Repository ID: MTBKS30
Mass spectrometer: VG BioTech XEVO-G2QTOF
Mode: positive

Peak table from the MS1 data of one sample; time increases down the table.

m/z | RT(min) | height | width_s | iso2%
627.264 | 5.60 | 4.8e2 | 2 | -
511.198 | 5.60 | 6.5e2 | 2 | -
673.206 | 5.61 | 6.0e2 | 1 | -
643.283 | 5.62 | 7.6e2 | 1 | -
644.263 | 5.62 | 5.9e2 | 1 | -
626.171 | 5.62 | 9.2e2 | 2 | -
1295.503 | 5.62 | 4.5e2 | 3 | -
676.244 | 5.62 | 4.5e2 | 1 | -
511.181 | 5.63 | 3.8e2 | 0 | -
644.265 | 5.63 | 6.1e2 | 1 | -
579.190 | 5.63 | 3.9e2 | 1 | -
644.271 | 5.64 | 5.9e2 | 1 | -
510.193 | 5.64 | 5.7e2 | 1 | -
676.222 | 5.65 | 6.5e2 | 2 | -
528.188 | 5.65 | 6.0e2 | 1 | -
545.195 | 5.65 | 4.9e2 | 1 | -
620.292 | 5.65 | 5.6e2 | 3 | -
620.280 | 5.65 | 4.4e2 | 1 | -
607.150 | 5.65 | 3.9e2 | 1 | -
1306.165 | 5.66 | 4.5e2 | 2 | -
589.260 | 5.66 | 4.2e2 | 1 | -
1291.169 | 5.66 | 1.2e3 | 2 | -
968.124 | 5.66 | 9.0e2 | 3 | -
1305.824 | 5.66 | 5.3e2 | 1 | -
967.122 | 5.66 | 5.9e2 | 2 | -
968.368 | 5.66 | 5.1e2 | 2 | -
676.232 | 5.66 | 4.2e2 | 1 | -
158.002 | 5.67 | 6.6e2 | 3 | -
644.269 | 5.67 | 4.0e2 | 2 | -
626.265 | 5.67 | 6.3e2 | 1 | -
1295.174 | 5.67 | 4.5e2 | 3 | -
511.200 | 5.67 | 6.0e2 | 2 | -
968.379 | 5.68 | 7.4e2 | 3 | -
1291.485 | 5.68 | 4.1e2 | 2 | -
626.251 | 5.68 | 7.9e2 | 1 | -
1291.505 | 5.68 | 5.5e2 | 1 | -
618.317 | 5.69 | 4.2e2 | 0 | -
481.194 | 5.69 | 5.4e2 | 1 | -
626.266 | 5.70 | 8.8e2 | 1 | -
300.654 | 5.70 | 4.0e2 | 1 | -
312.575 | 5.70 | 5.0e2 | 3 | -
1290.842 | 5.70 | 4.9e2 | 1 | -
539.189 | 5.70 | 4.6e2 | 1 | -
646.273 | 5.70 | 3.9e2 | 5 | -
481.183 | 5.71 | 6.6e2 | 2 | -
493.183 | 5.71 | 3.8e2 | 3 | -
618.311 | 5.71 | 7.5e2 | 3 | -
530.207 | 5.71 | 4.3e2 | 3 | -
464.178 | 5.71 | 4.1e2 | 3 | -
603.197 | 5.71 | 4.1e2 | 1 | -
333.086 | 5.71 | 7.2e2 | 3 | -
565.144 | 5.72 | 1.1e3 | 1 | -
463.175 | 5.72 | 1.2e3 | 3 | -
219.175 | 5.72 | 3.8e2 | 2 | -
512.200 | 5.72 | 3.9e2 | 3 | -
111.020 | 5.75 | 1.1e3 | 8 | -
130.007 | 5.75 | 3.9e2 | 1 | -
112.017 | 5.75 | 4.5e2 | 3 | -
643.266 | 5.76 | 5.8e2 | 2 | -
643.254 | 5.76 | 4.0e2 | 1 | -
672.206 | 5.76 | 5.0e2 | 1 | -
692.231 | 5.76 | 3.9e2 | 1 | -
157.998 | 5.76 | 4.3e2 | 1 | -
637.322 | 5.77 | 3.9e2 | 1 | -
528.201 | 5.77 | 4.7e2 | 1 | -
528.192 | 5.77 | 5.0e2 | 1 | -
551.288 | 5.77 | 5.0e2 | 1 | -
674.219 | 5.77 | 3.9e2 | 1 | -
112.018 | 5.77 | 4.3e2 | 3 | -
672.229 | 5.78 | 4.0e2 | 1 | -
672.205 | 5.78 | 8.4e2 | 1 | -
672.212 | 5.79 | 8.3e2 | 1 | -
158.962 | 5.79 | 7.4e2 | 7 | -
510.171 | 5.80 | 5.3e2 | 1 | -
691.244 | 5.80 | 4.2e2 | 1 | -
651.183 | 5.81 | 5.3e2 | 1 | -
493.191 | 5.82 | 4.6e2 | 1 | -
1021.381 | 5.82 | 3.9e2 | 1 | -
675.224 | 5.82 | 5.9e2 | 2 | -
1121.368 | 5.82 | 4.2e2 | 1 | -
1022.385 | 5.83 | 4.3e2 | 1 | -
675.235 | 5.83 | 6.9e2 | 2 | -
747.135 | 5.84 | 6.2e2 | 4 | -
1040.393 | 5.84 | 6.1e2 | 1 | -
651.199 | 5.84 | 1.0e3 | 4 | -
747.150 | 5.84 | 6.7e2 | 1 | -
1219.325 | 5.84 | 4.1e2 | 2 | -
459.167 | 5.84 | 7.6e2 | 2 | -
531.211 | 5.84 | 6.0e2 | 2 | -
1022.378 | 5.85 | 7.8e2 | 1 | -
1141.363 | 5.85 | 4.7e2 | 1 | -
203.181 | 5.85 | 6.2e2 | 1 | -
250.192 | 5.86 | 5.0e2 | 1 | -
1141.388 | 5.86 | 4.3e2 | 1 | -
1219.344 | 5.86 | 4.2e2 | 1 | -
651.187 | 5.86 | 7.7e2 | 1 | -
1218.323 | 5.87 | 1.0e3 | 3 | -
1217.290 | 5.87 | 9.9e2 | 2 | -
1039.383 | 5.87 | 1.1e3 | 1 | -
459.165 | 5.87 | 8.5e2 | 1 | -
513.204 | 5.87 | 7.0e2 | 2 | -
493.185 | 5.87 | 6.4e2 | 3 | -
527.191 | 5.87 | 5.1e2 | 1 | -
509.182 | 5.87 | 8.0e2 | 1 | -
203.178 | 5.88 | 6.2e2 | 1 | -
591.149 | 5.88 | 4.6e2 | 2 | -
417.225 | 5.88 | 4.0e2 | 1 | -
459.169 | 5.88 | 7.4e2 | 1 | -
1040.408 | 5.88 | 6.7e2 | 2 | -
1121.363 | 5.88 | 1.2e3 | 2 | -
1140.402 | 5.89 | 8.4e2 | 1 | -
485.223 | 5.89 | 7.3e2 | 2 | -
1141.372 | 5.89 | 4.3e2 | 2 | -
510.190 | 5.89 | 3.9e2 | 1 | -
1039.398 | 5.89 | 9.0e2 | 2 | -
1219.335 | 5.89 | 4.8e2 | 2 | -
513.211 | 5.89 | 4.1e2 | 2 | -
1121.330 | 5.89 | 6.4e2 | 1 | -
651.191 | 5.89 | 5.1e2 | 1 | -
749.113 | 5.89 | 4.2e2 | 1 | -
530.225 | 5.89 | 9.4e2 | 1 | -
648.275 | 5.89 | 6.4e2 | 1 | -
1039.367 | 5.90 | 4.2e2 | 1 | -
201.165 | 5.90 | 4.6e2 | 1 | -
1040.400 | 5.90 | 4.7e2 | 2 | -
612.163 | 5.91 | 1.1e3 | 2 | -
509.188 | 5.91 | 8.9e2 | 2 | -
1140.342 | 5.91 | 4.4e2 | 1 | -
633.288 | 5.91 | 3.9e2 | 1 | -
530.212 | 5.92 | 8.8e2 | 1 | -
632.294 | 5.92 | 8.9e2 | 2 | -
530.204 | 5.93 | 6.7e2 | 2 | -
563.199 | 5.93 | 5.6e2 | 1 | -
747.121 | 5.93 | 5.1e2 | 2 | -
691.235 | 5.93 | 7.5e2 | 2 | -
672.217 | 5.93 | 5.9e2 | 2 | -
650.176 | 5.93 | 7.4e2 | 1 | -
692.228 | 5.93 | 4.0e2 | 2 | -
485.224 | 5.93 | 5.5e2 | 1 | -
513.208 | 5.93 | 4.2e2 | 1 | -
650.201 | 5.94 | 8.7e2 | 1 | -
691.223 | 5.94 | 7.9e2 | 1 | -
747.142 | 5.94 | 6.1e2 | 2 | -
1139.342 | 5.94 | 6.5e2 | 1 | -
509.172 | 5.94 | 5.2e2 | 1 | -
201.163 | 5.94 | 4.1e2 | 3 | -
563.212 | 5.94 | 7.2e2 | 1 | -
109.101 | 5.94 | 4.5e2 | 1 | -
512.213 | 5.94 | 4.3e2 | 1 | -
909.455 | 5.95 | 9.1e2 | 1 | 15
625.372 | 5.95 | 4.7e2 | 2 | -
529.223 | 5.95 | 4.8e2 | 1 | -
891.448 | 5.95 | 3.8e2 | 1 | -
612.170 | 5.95 | 4.8e2 | 1 | -
564.197 | 5.96 | 9.3e2 | 3 | -
891.434 | 5.96 | 4.7e2 | 2 | -
509.183 | 5.96 | 6.8e2 | 2 | -
909.448 | 5.96 | 9.6e2 | 1 | -
747.131 | 5.96 | 5.3e2 | 2 | -
1119.337 | 5.96 | 4.2e2 | 1 | -
909.429 | 5.97 | 5.3e2 | 1 | -
909.468 | 5.98 | 4.4e2 | 1 | -
600.295 | 5.98 | 1.2e3 | 3 | -
564.202 | 5.99 | 9.6e2 | 3 | -
611.168 | 5.99 | 6.7e2 | 1 | -
662.266 | 5.99 | 9.7e2 | 2 | -
158.961 | 5.99 | 7.0e2 | 4 | -
600.290 | 6.01 | 7.5e2 | 1 | -
662.259 | 6.01 | 7.3e2 | 1 | -
287.236 | 6.01 | 4.1e2 | 3 | -
564.208 | 6.01 | 5.0e2 | 1 | -
269.225 | 6.02 | 4.6e2 | 1 | -
550.203 | 6.02 | 6.4e2 | 1 | -
512.192 | 6.02 | 4.1e2 | 0 | -
1017.362 | 6.03 | 7.4e2 | 1 | -
303.570 | 6.03 | 6.0e2 | 1 | -
1018.358 | 6.03 | 8.0e2 | 2 | -
573.249 | 6.03 | 4.6e2 | 2 | -
610.178 | 6.03 | 4.6e2 | 1 | -
558.235 | 6.03 | 4.1e2 | 1 | -
550.211 | 6.03 | 9.3e2 | 2 | -
303.566 | 6.04 | 8.0e2 | 3 | -
1070.403 | 6.04 | 1.0e3 | 2 | -
566.150 | 6.04 | 1.0e3 | 2 | -
512.187 | 6.04 | 4.9e2 | 1 | -
526.209 | 6.04 | 5.5e2 | 4 | -
1018.330 | 6.04 | 4.1e2 | 2 | -
1091.314 | 6.04 | 5.1e2 | 1 | -
570.237 | 6.04 | 4.5e2 | 2 | -
567.150 | 6.05 | 4.0e2 | 1 | -
1071.397 | 6.05 | 7.1e2 | 3 | -
611.273 | 6.05 | 3.9e2 | 1 | -
302.567 | 6.05 | 4.3e2 | 2 | -
193.122 | 6.05 | 4.8e2 | 1 | -
546.226 | 6.05 | 4.6e2 | 3 | -
645.409 | 6.05 | 4.4e2 | 1 | -
1092.312 | 6.05 | 3.8e2 | 0 | -
1070.434 | 6.05 | 6.6e2 | 1 | 27
526.196 | 6.05 | 4.5e2 | 1 | -
570.232 | 6.06 | 4.3e2 | 1 | -
211.132 | 6.06 | 1.1e3 | 3 | -
566.161 | 6.06 | 4.7e2 | 1 | -
567.157 | 6.06 | 3.8e2 | 1 | -
158.961 | 6.07 | 7.2e2 | 2 | -
566.147 | 6.07 | 4.8e2 | 1 | -
563.190 | 6.07 | 4.4e2 | 1 | -
303.565 | 6.08 | 4.0e2 | 2 | -
203.177 | 6.08 | 3.9e2 | 2 | -
527.191 | 6.08 | 1.1e3 | 3 | -
193.122 | 6.08 | 3.8e2 | 1 | -
130.965 | 6.08 | 4.7e2 | 1 | -
158.000 | 6.09 | 5.3e2 | 2 | -
565.140 | 6.09 | 5.9e2 | 1 | -
158.958 | 6.09 | 5.3e2 | 1 | -
544.207 | 6.10 | 5.7e2 | 1 | -
603.188 | 6.11 | 4.9e2 | 3 | -
130.007 | 6.11 | 3.9e2 | 3 | -
544.218 | 6.12 | 4.9e2 | 1 | -
158.961 | 6.12 | 7.2e2 | 2 | -
497.217 | 6.16 | 4.2e2 | 2 | -
616.300 | 6.16 | 3.9e2 | 1 | -
462.195 | 6.16 | 4.3e2 | 1 | -
510.181 | 6.16 | 7.3e2 | 1 | -
1082.603 | 6.16 | 4.0e2 | 1 | -
532.258 | 6.17 | 4.4e2 | 2 | -
603.184 | 6.17 | 7.2e2 | 1 | 17
585.183 | 6.18 | 6.3e2 | 3 | -
510.186 | 6.18 | 9.1e2 | 3 | -
158.002 | 6.18 | 5.7e2 | 2 | -
158.962 | 6.19 | 7.5e2 | 2 | -
585.174 | 6.19 | 6.8e2 | 3 | -
625.245 | 6.19 | 4.6e2 | 1 | -
467.244 | 6.19 | 4.8e2 | 2 | -
634.307 | 6.20 | 7.3e2 | 2 | -
567.171 | 6.21 | 4.5e2 | 1 | -
567.162 | 6.22 | 6.4e2 | 3 | -
158.960 | 6.22 | 6.5e2 | 4 | -
546.238 | 6.23 | 1.1e3 | 1 | -
585.182 | 6.23 | 4.0e2 | 3 | -
527.187 | 6.23 | 4.7e2 | 1 | -
546.228 | 6.23 | 9.5e2 | 1 | -
541.206 | 6.24 | 5.9e2 | 3 | -
691.242 | 6.26 | 3.9e2 | 2 | -
112.019 | 6.27 | 4.8e2 | 1 | -
158.003 | 6.27 | 6.2e2 | 6 | -
676.232 | 6.27 | 9.6e2 | 3 | -
153.125 | 6.27 | 3.8e2 | 1 | -
158.961 | 6.28 | 7.3e2 | 1 | -
603.186 | 6.30 | 7.6e2 | 2 | 10
158.960 | 6.30 | 6.9e2 | 2 | -
708.390 | 6.31 | 4.0e2 | 1 | -
708.364 | 6.32 | 6.1e2 | 1 | -
572.257 | 6.32 | 5.9e2 | 1 | -
158.000 | 6.32 | 5.7e2 | 2 | -
565.163 | 6.32 | 5.2e2 | 1 | -
1091.343 | 6.33 | 8.5e2 | 2 | -
545.208 | 6.33 | 8.2e2 | 2 | -
707.381 | 6.33 | 6.7e2 | 1 | -
570.238 | 6.33 | 4.3e2 | 2 | -
545.231 | 6.34 | 8.5e2 | 1 | -
1071.428 | 6.34 | 6.9e2 | 1 | -
572.237 | 6.34 | 7.7e2 | 1 | -
603.198 | 6.34 | 5.2e2 | 1 | -
603.190 | 6.34 | 7.0e2 | 1 | -
121.100 | 6.34 | 4.0e2 | 3 | -
295.227 | 6.34 | 3.9e2 | 2 | -
303.567 | 6.34 | 7.2e2 | 3 | -
1017.347 | 6.34 | 4.0e2 | 2 | -
158.003 | 6.34 | 5.6e2 | 1 | -
219.174 | 6.35 | 8.6e2 | 3 | -
304.564 | 6.35 | 4.0e2 | 1 | -
1071.401 | 6.35 | 8.7e2 | 1 | -
526.207 | 6.35 | 4.4e2 | 2 | -
1091.320 | 6.35 | 1.0e3 | 2 | -
523.192 | 6.35 | 4.4e2 | 2 | -
511.173 | 6.35 | 8.0e2 | 2 | -
512.200 | 6.36 | 3.8e2 | 2 | -
566.155 | 6.37 | 4.6e2 | 1 | -
219.177 | 6.38 | 4.4e2 | 1 | -
545.216 | 6.39 | 8.2e2 | 2 | -
511.195 | 6.40 | 7.8e2 | 2 | -
603.188 | 6.41 | 1.1e3 | 5 | -
603.201 | 6.42 | 7.4e2 | 1 | -
158.003 | 6.42 | 5.9e2 | 3 | -
674.236 | 6.42 | 1.1e3 | 1 | -
710.251 | 6.43 | 5.7e2 | 1 | 16
510.187 | 6.43 | 5.2e2 | 1 | -
158.005 | 6.43 | 4.7e2 | 2 | -
689.304 | 6.43 | 4.2e2 | 1 | -
710.235 | 6.43 | 6.5e2 | 1 | -
654.270 | 6.43 | 5.0e2 | 1 | -
673.283 | 6.43 | 3.8e2 | 1 | -
594.254 | 6.43 | 1.2e3 | 2 | -
655.271 | 6.44 | 4.6e2 | 1 | -
595.259 | 6.44 | 3.9e2 | 3 | -
627.262 | 6.44 | 5.6e2 | 1 | -
672.284 | 6.45 | 8.4e2 | 3 | -
654.277 | 6.45 | 5.6e2 | 1 | -
689.313 | 6.46 | 4.4e2 | 2 | -
407.287 | 6.46 | 3.8e2 | 1 | -
594.252 | 6.47 | 6.4e2 | 1 | -
529.190 | 6.48 | 9.2e2 | 2 | -
691.371 | 6.48 | 7.3e2 | 3 | -
691.360 | 6.48 | 6.5e2 | 1 | -
443.314 | 6.49 | 6.1e2 | 2 | -
603.194 | 6.49 | 7.5e2 | 3 | -
407.302 | 6.49 | 4.2e2 | 1 | -
425.305 | 6.50 | 6.7e2 | 2 | -
589.212 | 6.50 | 8.0e2 | 3 | -
203.178 | 6.50 | 4.7e2 | 2 | -
158.002 | 6.51 | 6.7e2 | 6 | -
603.199 | 6.51 | 5.7e2 | 1 | -
184.985 | 6.52 | 4.0e2 | 2 | -
529.198 | 6.52 | 5.7e2 | 1 | -
277.217 | 6.54 | 1.0e3 | 3 | -
525.263 | 6.55 | 9.3e2 | 1 | -
153.125 | 6.55 | 4.4e2 | 1 | -
158.003 | 6.55 | 5.1e2 | 1 | -
603.188 | 6.56 | 7.5e2 | 4 | -
130.009 | 6.56 | 4.5e2 | 3 | -
527.194 | 6.58 | 7.0e2 | 1 | -
449.189 | 6.59 | 5.8e2 | 0 | -
529.241 | 6.60 | 4.0e2 | 1 | -
549.169 | 6.60 | 5.0e2 | 1 | -
510.177 | 6.61 | 4.2e2 | 1 | -
325.089 | 6.61 | 9.9e2 | 2 | -
496.193 | 6.61 | 4.6e2 | 1 | -
326.088 | 6.61 | 4.5e2 | 1 | -
529.229 | 6.62 | 8.3e2 | 1 | -
544.211 | 6.62 | 4.8e2 | 1 | -
1038.407 | 6.62 | 4.3e2 | 1 | -
556.255 | 6.62 | 8.2e2 | 3 | -
475.187 | 6.62 | 4.7e2 | 1 | -
325.589 | 6.62 | 5.5e2 | 2 | -
431.186 | 6.63 | 5.1e2 | 1 | -
491.174 | 6.63 | 5.1e2 | 3 | -
1022.369 | 6.63 | 9.5e2 | 2 | -
450.206 | 6.63 | 7.8e2 | 2 | -
1038.350 | 6.63 | 5.9e2 | 1 | -
475.178 | 6.63 | 9.3e2 | 1 | -
1021.357 | 6.63 | 7.7e2 | 2 | -
1053.361 | 6.63 | 5.8e2 | 1 | -
568.206 | 6.63 | 5.1e2 | 1 | -
1023.396 | 6.63 | 5.0e2 | 1 | -
547.154 | 6.63 | 4.1e2 | 3 | -
544.230 | 6.63 | 5.3e2 | 2 | -
326.092 | 6.63 | 4.3e2 | 1 | -
1019.391 | 6.63 | 4.1e2 | 1 | -
496.192 | 6.63 | 4.1e2 | 2 | -
565.147 | 6.64 | 8.5e2 | 3 | -
333.586 | 6.64 | 5.5e2 | 4 | -
1039.398 | 6.64 | 4.2e2 | 1 | -
1022.397 | 6.64 | 8.9e2 | 2 | -
475.168 | 6.64 | 6.4e2 | 1 | -
334.089 | 6.64 | 4.8e2 | 2 | -
1053.390 | 6.64 | 4.1e2 | 1 | -
325.088 | 6.64 | 1.1e3 | 1 | -
1054.397 | 6.64 | 4.9e2 | 1 | -
568.220 | 6.65 | 8.1e2 | 3 | -
565.136 | 6.65 | 5.9e2 | 1 | -
316.104 | 6.65 | 4.1e2 | 1 | -
491.162 | 6.65 | 4.4e2 | 3 | -
431.181 | 6.65 | 4.0e2 | 1 | -
1021.371 | 6.65 | 8.4e2 | 1 | -
544.218 | 6.65 | 8.3e2 | 1 | -
530.192 | 6.66 | 6.2e2 | 1 | -
556.261 | 6.66 | 5.0e2 | 2 | -
491.167 | 6.66 | 4.8e2 | 1 | -
468.244 | 6.66 | 6.4e2 | 1 | -
334.084 | 6.66 | 5.3e2 | 4 | -
502.279 | 6.67 | 6.7e2 | 3 | -
325.085 | 6.67 | 5.6e2 | 1 | -
510.200 | 6.67 | 3.8e2 | 1 | -
333.089 | 6.68 | 1.1e3 | 1 | -
221.190 | 6.68 | 4.3e2 | 1 | -
523.203 | 6.68 | 3.8e2 | 2 | -
333.084 | 6.69 | 7.2e2 | 1 | -
525.215 | 6.69 | 4.9e2 | 2 | -
525.208 | 6.69 | 5.8e2 | 1 | -
192.138 | 6.70 | 4.1e2 | 2 | -
529.209 | 6.70 | 3.9e2 | 1 | -
468.247 | 6.71 | 4.8e2 | 1 | -
192.140 | 6.72 | 4.0e2 | 1 | -
495.203 | 6.72 | 6.9e2 | 1 | -
158.003 | 6.72 | 6.4e2 | 1 | -
495.187 | 6.73 | 4.6e2 | 1 | -
158.961 | 6.73 | 6.9e2 | 5 | -
158.005 | 6.73 | 3.9e2 | 2 | -
158.957 | 6.74 | 4.2e2 | 1 | -
528.196 | 6.75 | 6.4e2 | 2 | -
158.001 | 6.75 | 5.3e2 | 3 | -
495.216 | 6.76 | 5.1e2 | 2 | -
528.203 | 6.78 | 4.6e2 | 2 | -
509.188 | 6.79 | 8.7e2 | 3 | -
158.003 | 6.80 | 7.2e2 | 1 | -
527.199 | 6.80 | 7.5e2 | 2 | -
586.220 | 6.85 | 4.3e2 | 2 | -
586.228 | 6.85 | 4.8e2 | 1 | -
607.159 | 6.85 | 4.4e2 | 2 | -
510.187 | 6.86 | 5.3e2 | 4 | -
